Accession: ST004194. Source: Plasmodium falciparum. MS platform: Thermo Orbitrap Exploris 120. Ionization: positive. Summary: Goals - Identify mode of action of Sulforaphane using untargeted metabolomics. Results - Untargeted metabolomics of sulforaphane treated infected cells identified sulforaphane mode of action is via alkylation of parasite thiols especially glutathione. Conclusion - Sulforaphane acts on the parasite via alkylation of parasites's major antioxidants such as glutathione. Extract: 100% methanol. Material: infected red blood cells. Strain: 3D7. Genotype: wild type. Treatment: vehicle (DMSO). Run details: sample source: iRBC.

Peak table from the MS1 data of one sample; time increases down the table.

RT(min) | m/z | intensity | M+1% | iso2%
9.23 | 702.497 | 1.8e6 | 24 | -
9.23 | 418.291 | 1.1e6 | - | -
9.23 | 270.145 | 6.5e5 | - | -
9.23 | 455.181 | 6.1e5 | - | -
9.23 | 211.180 | 5.4e5 | - | -
9.23 | 679.550 | 5.0e5 | - | -
9.23 | 389.255 | 4.3e5 | - | -
9.23 | 471.212 | 4.1e5 | - | -
9.23 | 383.218 | 4.0e5 | - | -
9.23 | 980.005 | 3.4e5 | - | -
9.23 | 219.122 | 2.8e5 | - | -
9.23 | 684.281 | 2.1e5 | - | -
9.24 | 244.093 | 7.0e5 | - | -
9.24 | 227.168 | 3.8e5 | - | -
9.24 | 905.081 | 3.3e5 | - | -
9.24 | 784.872 | 3.2e5 | - | -
9.24 | 680.013 | 2.1e5 | - | -
9.26 | 112.050 | 3.4e5 | - | -
9.26 | 313.734 | 2.9e5 | - | -
9.28 | 227.677 | 1.1e6 | - | -
9.28 | 257.153 | 4.1e5 | - | -
9.28 | 366.133 | 3.4e5 | - | -
9.28 | 160.097 | 3.1e5 | - | -
9.28 | 310.176 | 2.9e5 | - | -
9.28 | 223.634 | 2.7e5 | - | -
9.29 | 904.851 | 5.3e5 | - | -
9.29 | 684.683 | 4.2e5 | - | -
9.29 | 262.103 | 2.4e5 | - | -
9.29 | 526.874 | 2.2e5 | - | -
9.29 | 362.086 | 2.1e5 | - | -
9.31 | 118.123 | 2.7e6 | - | -
9.31 | 840.650 | 5.1e5 | - | -
9.31 | 206.103 | 4.5e5 | - | -
9.31 | 90.055 | 2.4e5 | - | -
9.31 | 855.351 | 2.3e5 | - | -
9.32 | 300.159 | 7.8e5 | - | -
9.32 | 307.212 | 3.8e5 | - | -
9.34 | 351.251 | 4.9e5 | - | -
9.34 | 412.797 | 3.2e5 | - | -
9.34 | 340.748 | 3.0e5 | - | -
9.34 | 245.150 | 2.8e5 | - | -
9.34 | 259.165 | 2.6e5 | - | -
9.35 | 90.091 | 3.2e6 | - | -
9.35 | 118.123 | 3.0e6 | - | -
9.35 | 104.071 | 2.9e6 | - | -
9.35 | 127.050 | 8.4e5 | - | -
9.35 | 684.582 | 5.6e5 | - | -
9.35 | 453.316 | 3.9e5 | - | -
9.35 | 358.164 | 2.9e5 | - | -
9.35 | 598.418 | 2.3e5 | - | -
9.35 | 476.374 | 2.2e5 | - | -
9.35 | 293.136 | 2.2e5 | - | -
9.37 | 222.112 | 8.6e5 | - | -
9.37 | 129.102 | 4.8e5 | - | -
9.37 | 428.276 | 4.3e5 | - | -
9.37 | 840.575 | 3.3e5 | - | -
9.37 | 218.114 | 2.9e5 | - | -
9.38 | 400.244 | 4.8e5 | - | -
9.38 | 435.333 | 2.7e5 | - | -
9.40 | 372.249 | 4.8e5 | - | -
9.40 | 475.873 | 3.9e5 | - | -
9.40 | 855.603 | 3.5e5 | - | -
9.40 | 228.117 | 3.2e5 | - | -
9.40 | 343.307 | 3.0e5 | - | -
9.40 | 679.463 | 3.0e5 | - | -
9.40 | 419.295 | 2.9e5 | - | -
9.40 | 130.083 | 2.5e5 | - | -
9.41 | 204.087 | 5.0e5 | - | -
9.41 | 368.185 | 4.3e5 | - | -
9.41 | 132.090 | 2.3e5 | - | -
9.43 | 342.265 | 2.7e5 | - | -
9.43 | 343.170 | 2.5e5 | - | -
9.44 | 75.502 | 2.9e6 | - | -
9.44 | 84.081 | 2.6e6 | - | -
9.44 | 745.256 | 7.3e5 | 49 | -
9.44 | 808.590 | 3.5e5 | - | -
9.44 | 904.851 | 3.4e5 | - | -
9.44 | 244.079 | 2.2e5 | - | -
9.46 | 227.114 | 2.7e6 | - | -
9.46 | 384.180 | 2.7e6 | 15 | -
9.46 | 166.089 | 1.6e6 | - | -
9.46 | 176.128 | 8.9e5 | - | -
9.46 | 472.251 | 4.7e5 | - | -
9.46 | 438.202 | 2.8e5 | - | -
9.46 | 464.334 | 2.5e5 | - | -
9.46 | 389.812 | 2.2e5 | - | -
9.47 | 356.254 | 4.8e5 | - | -
9.47 | 502.312 | 4.1e5 | - | -
9.47 | 582.423 | 3.2e5 | - | -
9.47 | 726.576 | 2.4e5 | - | -
9.49 | 760.536 | 7.5e5 | - | -
9.49 | 340.246 | 6.5e5 | - | -
9.49 | 840.505 | 4.3e5 | - | -
9.49 | 402.144 | 4.1e5 | - | -
9.49 | 227.168 | 3.8e5 | - | -
9.49 | 177.087 | 3.7e5 | - | -
9.49 | 146.081 | 3.4e5 | - | -
9.49 | 855.476 | 2.8e5 | - | -
9.49 | 863.258 | 2.6e5 | - | -
9.49 | 717.417 | 2.5e5 | - | -
9.49 | 340.281 | 2.3e5 | - | -
9.51 | 488.171 | 5.6e5 | - | -
9.51 | 679.550 | 4.8e5 | - | -
9.51 | 506.225 | 2.8e5 | - | -
9.52 | 277.083 | 1.2e6 | - | -
9.52 | 424.186 | 8.8e5 | - | -
9.52 | 340.273 | 5.8e5 | - | -
9.52 | 489.211 | 3.5e5 | - | -
9.52 | 571.309 | 3.2e5 | - | -
9.52 | 212.106 | 2.9e5 | - | -
9.52 | 453.376 | 2.5e5 | - | -
9.54 | 372.180 | 2.1e6 | 14 | -
9.54 | 293.057 | 4.6e5 | - | -
9.54 | 904.927 | 3.5e5 | - | -
9.54 | 300.105 | 2.7e5 | - | -
9.54 | 784.473 | 2.7e5 | - | -
9.54 | 202.217 | 2.6e5 | - | -
9.54 | 717.752 | 2.4e5 | - | -
9.55 | 198.089 | 6.8e5 | - | -
9.55 | 840.219 | 4.0e5 | - | -
9.55 | 118.089 | 3.7e5 | - | -
9.55 | 329.174 | 3.5e5 | - | -
9.55 | 300.203 | 2.6e5 | - | -
9.57 | 241.155 | 2.8e6 | 12 | -
9.57 | 253.130 | 2.1e6 | 10 | -
9.57 | 212.089 | 8.5e5 | - | -
9.57 | 760.312 | 3.9e5 | - | -
9.57 | 220.634 | 3.8e5 | - | -
9.57 | 440.262 | 3.7e5 | - | -
9.57 | 785.145 | 3.0e5 | - | -
9.57 | 118.090 | 2.8e5 | - | -
9.57 | 510.379 | 2.7e5 | - | -
9.57 | 245.124 | 2.6e5 | - | -
9.58 | 260.113 | 2.8e6 | 13 | -
9.58 | 733.256 | 1.7e6 | 42 | 15
9.58 | 464.218 | 7.6e5 | - | -
9.58 | 189.123 | 6.7e5 | - | -
9.58 | 118.083 | 3.9e5 | - | -
9.58 | 760.201 | 3.5e5 | - | -
9.58 | 842.345 | 2.1e5 | - | -
9.60 | 223.075 | 1.1e6 | - | -
9.60 | 617.180 | 1.1e6 | 20 | -
9.60 | 467.192 | 4.8e5 | - | -
9.60 | 570.423 | 4.3e5 | - | -
9.60 | 235.080 | 3.5e5 | - | -
9.60 | 905.082 | 3.3e5 | - | -
9.60 | 614.181 | 2.8e5 | - | -
9.60 | 231.170 | 2.3e5 | - | -
9.61 | 245.186 | 7.2e5 | - | -
9.61 | 247.129 | 5.4e5 | - | -
9.61 | 500.297 | 5.0e5 | - | -
9.61 | 699.258 | 3.9e5 | - | -
9.61 | 428.178 | 3.4e5 | - | -
9.61 | 119.083 | 3.3e5 | - | -
9.61 | 114.066 | 3.1e5 | - | -
9.61 | 813.685 | 2.7e5 | - | -
9.61 | 343.307 | 2.6e5 | - | -
9.61 | 246.134 | 2.5e5 | - | -
9.61 | 238.099 | 2.4e5 | - | -
9.61 | 633.262 | 2.2e5 | - | -
9.61 | 300.155 | 2.1e5 | - | -
9.63 | 453.327 | 8.6e5 | - | -
9.63 | 212.090 | 8.4e5 | - | -
9.63 | 147.113 | 6.6e5 | - | -
9.63 | 684.482 | 4.4e5 | - | -
9.63 | 340.242 | 3.3e5 | - | -
9.63 | 371.168 | 3.3e5 | - | -
9.64 | 796.591 | 2.3e5 | - | -
9.67 | 370.164 | 1.9e6 | - | -
9.67 | 152.057 | 1.8e6 | - | -
9.67 | 332.076 | 6.1e5 | - | -
9.67 | 613.182 | 3.5e5 | - | -
9.67 | 162.076 | 2.3e5 | - | -
9.69 | 340.273 | 6.0e5 | 36 | -
9.69 | 760.647 | 4.0e5 | - | -
9.69 | 329.154 | 3.0e5 | - | -
9.69 | 243.109 | 2.6e5 | - | -
9.70 | 229.155 | 1.9e6 | 12 | -
9.70 | 435.332 | 2.8e5 | - | -
9.70 | 104.107 | 2.2e5 | - | -
9.70 | 170.140 | 2.1e5 | - | -
9.72 | 840.361 | 4.0e5 | - | -
9.72 | 174.039 | 3.6e5 | - | -
9.73 | 149.128 | 8.2e5 | - | -
9.73 | 231.134 | 6.0e5 | - | -
9.73 | 274.092 | 5.3e5 | - | -
9.73 | 760.758 | 4.2e5 | - | -
9.73 | 301.151 | 3.2e5 | - | -
9.73 | 243.170 | 2.6e5 | - | -
9.73 | 300.278 | 2.3e5 | - | -
9.73 | 502.312 | 2.2e5 | - | -
9.75 | 160.097 | 3.2e5 | - | -
9.76 | 262.129 | 2.9e6 | - | -
9.76 | 731.240 | 2.0e6 | 51 | -
9.76 | 342.239 | 1.5e6 | - | -
9.76 | 117.068 | 9.8e5 | - | -
9.76 | 267.120 | 7.3e5 | - | -
9.76 | 498.282 | 3.8e5 | - | -
9.76 | 568.407 | 3.1e5 | - | -
9.76 | 125.071 | 2.2e5 | - | -
9.79 | 354.169 | 3.9e5 | - | -
9.81 | 863.459 | 3.5e5 | - | -
9.81 | 648.122 | 2.4e5 | - | -
9.81 | 922.357 | 2.2e5 | - | -
9.83 | 75.502 | 3.0e6 | - | -
9.83 | 200.176 | 1.1e6 | - | -
9.83 | 244.129 | 8.8e5 | - | -
9.83 | 488.297 | 6.7e5 | 25 | -
9.83 | 679.542 | 4.1e5 | - | -
9.83 | 513.126 | 2.9e5 | - | -
9.83 | 343.242 | 2.6e5 | - | -
9.83 | 733.246 | 2.3e5 | - | -
9.84 | 328.162 | 1.2e6 | - | -
9.84 | 263.132 | 4.2e5 | - | -
9.84 | 219.019 | 3.8e5 | - | -
9.84 | 229.182 | 3.2e5 | - | -
9.84 | 259.165 | 3.1e5 | - | -
9.84 | 679.481 | 3.0e5 | - | -
9.84 | 1037.151 | 2.6e5 | - | -
9.86 | 225.132 | 5.0e5 | - | -
9.87 | 116.074 | 1.4e6 | - | -
9.87 | 158.092 | 8.3e5 | - | -
9.87 | 256.082 | 7.6e5 | - | -
9.87 | 116.074 | 7.4e5 | - | -
9.87 | 726.576 | 3.0e5 | - | -
9.87 | 116.078 | 2.3e5 | - | -
9.89 | 613.417 | 1.5e6 | - | -
9.89 | 344.091 | 1.1e6 | - | -
9.89 | 223.634 | 5.9e5 | - | -
9.89 | 235.689 | 4.2e5 | - | -
9.89 | 255.092 | 3.2e5 | - | -
9.90 | 166.089 | 1.5e6 | - | -
9.90 | 446.261 | 6.7e5 | - | -
9.90 | 247.058 | 2.6e5 | - | -
9.90 | 201.016 | 2.3e5 | - | -
9.90 | 314.220 | 2.2e5 | - | -
9.92 | 158.096 | 2.4e5 | - | -
9.93 | 980.337 | 4.3e5 | - | -
9.95 | 173.092 | 9.5e5 | - | -
9.95 | 133.133 | 6.3e5 | - | -
9.95 | 170.092 | 4.8e5 | - | -
9.95 | 384.180 | 4.1e5 | - | -
9.95 | 228.173 | 3.6e5 | - | -
9.95 | 256.098 | 2.9e5 | - | -
9.95 | 904.927 | 2.6e5 | - | -
9.95 | 245.113 | 2.5e5 | - | -
9.96 | 182.081 | 2.7e6 | - | -
9.96 | 703.500 | 4.3e5 | - | -
9.96 | 252.144 | 3.6e5 | - | -
9.98 | 509.195 | 9.5e5 | 21 | 17
9.98 | 531.177 | 5.0e5 | - | -
9.98 | 918.210 | 4.0e5 | - | -
9.98 | 275.160 | 3.9e5 | - | -
9.98 | 1037.026 | 2.9e5 | - | -
9.99 | 340.246 | 6.9e5 | 42 | -
9.99 | 639.223 | 4.8e5 | - | -
9.99 | 255.092 | 4.2e5 | - | -
9.99 | 256.100 | 3.5e5 | - | -
9.99 | 227.168 | 3.2e5 | - | -
9.99 | 229.182 | 2.7e5 | - | -
9.99 | 207.080 | 2.4e5 | - | -
10.01 | 349.118 | 6.4e5 | - | -
10.01 | 100.112 | 6.3e5 | - | -
10.01 | 468.185 | 3.3e5 | - | -
10.01 | 760.647 | 3.1e5 | - | -
10.01 | 258.100 | 2.3e5 | - | -
10.02 | 387.125 | 6.2e5 | - | -
10.02 | 467.192 | 6.0e5 | - | -
10.02 | 366.133 | 3.8e5 | - | -
10.02 | 300.159 | 3.0e5 | - | -
10.04 | 86.071 | 2.8e5 | - | -
10.04 | 855.350 | 2.4e5 | - | -
10.05 | 980.172 | 2.5e5 | - | -
10.05 | 265.886 | 2.3e5 | - | -
10.05 | 351.752 | 2.1e5 | - | -
10.07 | 538.218 | 8.6e5 | 25 | -
10.07 | 489.267 | 8.2e5 | 25 | -
10.07 | 144.102 | 5.3e5 | - | -
10.07 | 303.166 | 4.8e5 | - | -
10.07 | 212.084 | 2.6e5 | - | -
10.08 | 75.502 | 3.0e6 | - | -
10.08 | 679.550 | 4.9e5 | - | -
10.08 | 378.151 | 3.6e5 | - | -
10.08 | 453.317 | 2.6e5 | - | -
10.08 | 698.545 | 2.5e5 | - | -
10.08 | 289.049 | 2.5e5 | - | -
10.08 | 423.209 | 2.4e5 | - | -
10.08 | 360.140 | 2.1e5 | - | -
10.10 | 797.251 | 5.8e5 | - | -
10.10 | 340.775 | 2.7e5 | - | -
10.10 | 168.069 | 2.3e5 | - | -
10.10 | 342.265 | 2.2e5 | - | -
10.12 | 136.076 | 1.7e6 | 11 | -
10.12 | 393.169 | 8.8e5 | - | -
10.12 | 123.044 | 5.5e5 | - | -
10.12 | 414.191 | 3.7e5 | - | -
10.12 | 103.123 | 3.3e5 | - | -
10.12 | 227.183 | 3.3e5 | - | -
10.12 | 760.201 | 3.3e5 | - | -
10.12 | 331.254 | 3.0e5 | - | -
10.12 | 688.115 | 2.6e5 | - | -
10.12 | 364.719 | 2.2e5 | - | -
10.12 | 235.080 | 2.2e5 | - | -
10.13 | 104.071 | 2.8e6 | - | -
10.13 | 666.133 | 2.8e6 | 26 | 6
10.13 | 203.103 | 1.4e6 | 11 | -
10.13 | 234.108 | 4.2e5 | - | -
10.13 | 158.165 | 3.0e5 | - | -
10.13 | 156.077 | 2.6e5 | - | -
10.13 | 565.225 | 2.5e5 | - | -
10.15 | 88.076 | 1.2e6 | - | -
10.16 | 148.043 | 6.1e5 | - | -
10.16 | 406.132 | 3.6e5 | - | -
10.16 | 175.108 | 3.5e5 | - | -
10.16 | 147.044 | 3.5e5 | - | -
10.16 | 798.254 | 2.6e5 | - | -
10.16 | 119.049 | 2.1e5 | - | -
10.18 | 274.187 | 6.5e5 | - | -
10.18 | 161.092 | 3.1e5 | - | -
10.18 | 571.312 | 3.0e5 | - | -
10.18 | 760.220 | 2.7e5 | - | -
10.19 | 293.171 | 4.1e5 | - | -
10.19 | 384.150 | 2.7e5 | - | -
10.19 | 672.360 | 2.6e5 | - | -
10.21 | 457.269 | 1.1e6 | 26 | -
10.21 | 188.035 | 8.0e5 | - | -
10.21 | 270.120 | 5.4e5 | - | -
10.21 | 781.223 | 5.3e5 | - | -
10.21 | 453.371 | 3.8e5 | - | -
10.21 | 684.483 | 3.4e5 | - | -
10.21 | 198.149 | 2.8e5 | - | -
10.21 | 566.428 | 2.6e5 | - | -
10.22 | 209.165 | 6.4e5 | - | -
10.22 | 178.144 | 5.0e5 | - | -
10.22 | 227.168 | 3.6e5 | - | -
10.22 | 760.536 | 3.3e5 | - | -
10.22 | 687.102 | 2.9e5 | - | -
10.22 | 229.181 | 2.3e5 | - | -
10.22 | 598.418 | 2.3e5 | - | -
10.22 | 290.135 | 2.3e5 | - | -
10.22 | 526.432 | 2.2e5 | - | -
10.24 | 360.224 | 1.8e6 | - | -
10.24 | 212.088 | 1.0e6 | - | -
10.24 | 74.024 | 3.3e5 | - | -
10.25 | 760.647 | 4.1e5 | - | -
10.25 | 453.376 | 2.5e5 | - | -
10.25 | 782.226 | 2.3e5 | - | -
10.25 | 632.289 | 2.3e5 | - | -
10.27 | 614.421 | 5.9e5 | - | -
10.27 | 128.071 | 5.9e5 | - | -
10.27 | 212.085 | 5.4e5 | - | -
10.27 | 340.241 | 3.1e5 | - | -
10.27 | 170.140 | 2.3e5 | - | -
10.27 | 244.191 | 2.3e5 | - | -
10.28 | 114.091 | 3.2e5 | - | -
10.28 | 212.106 | 2.5e5 | - | -
10.28 | 259.165 | 2.2e5 | - | -
10.30 | 194.085 | 7.9e5 | - | -
10.30 | 149.027 | 7.4e5 | - | -
10.30 | 75.026 | 4.0e5 | - | -
10.30 | 370.053 | 3.3e5 | - | -
10.30 | 274.092 | 3.2e5 | - | -
10.30 | 518.294 | 2.5e5 | - | -
10.31 | 231.117 | 1.7e6 | 14 | -
10.31 | 815.700 | 5.2e5 | - | -
10.31 | 73.903 | 4.8e5 | - | -
10.31 | 102.055 | 3.1e5 | - | -
10.31 | 313.114 | 2.6e5 | - | -
10.31 | 294.118 | 2.6e5 | - | -
10.31 | 695.134 | 2.2e5 | - | -
10.33 | 684.582 | 6.6e5 | - | -
10.33 | 343.296 | 3.8e5 | - | -
10.33 | 668.110 | 3.3e5 | - | -
10.33 | 760.424 | 2.9e5 | - | -
10.33 | 686.347 | 2.2e5 | - | -
10.35 | 75.502 | 2.8e6 | - | -
10.35 | 212.100 | 7.7e5 | - | -
10.35 | 136.062 | 5.0e5 | - | -
10.35 | 349.067 | 3.0e5 | - | -
10.35 | 240.142 | 2.9e5 | - | -
10.35 | 282.118 | 2.8e5 | - | -
10.35 | 786.601 | 2.6e5 | - | -
10.35 | 299.221 | 2.4e5 | - | -
10.35 | 290.207 | 2.2e5 | - | -
10.36 | 426.048 | 6.0e5 | - | -
10.36 | 215.094 | 5.4e5 | - | -
10.36 | 855.476 | 3.3e5 | - | -
10.36 | 354.079 | 3.1e5 | - | -
10.36 | 849.140 | 2.8e5 | - | -
10.36 | 813.685 | 2.6e5 | - | -
10.36 | 361.118 | 2.5e5 | - | -
10.36 | 91.095 | 2.2e5 | - | -
10.38 | 436.746 | 3.1e6 | - | -
10.38 | 276.196 | 1.3e6 | - | -
10.38 | 213.095 | 1.2e6 | - | -
10.38 | 524.058 | 7.7e5 | - | -
10.38 | 73.903 | 7.4e5 | - | -
10.38 | 637.136 | 7.3e5 | - | -
10.38 | 345.078 | 6.5e5 | - | -
10.38 | 855.350 | 4.3e5 | - | -
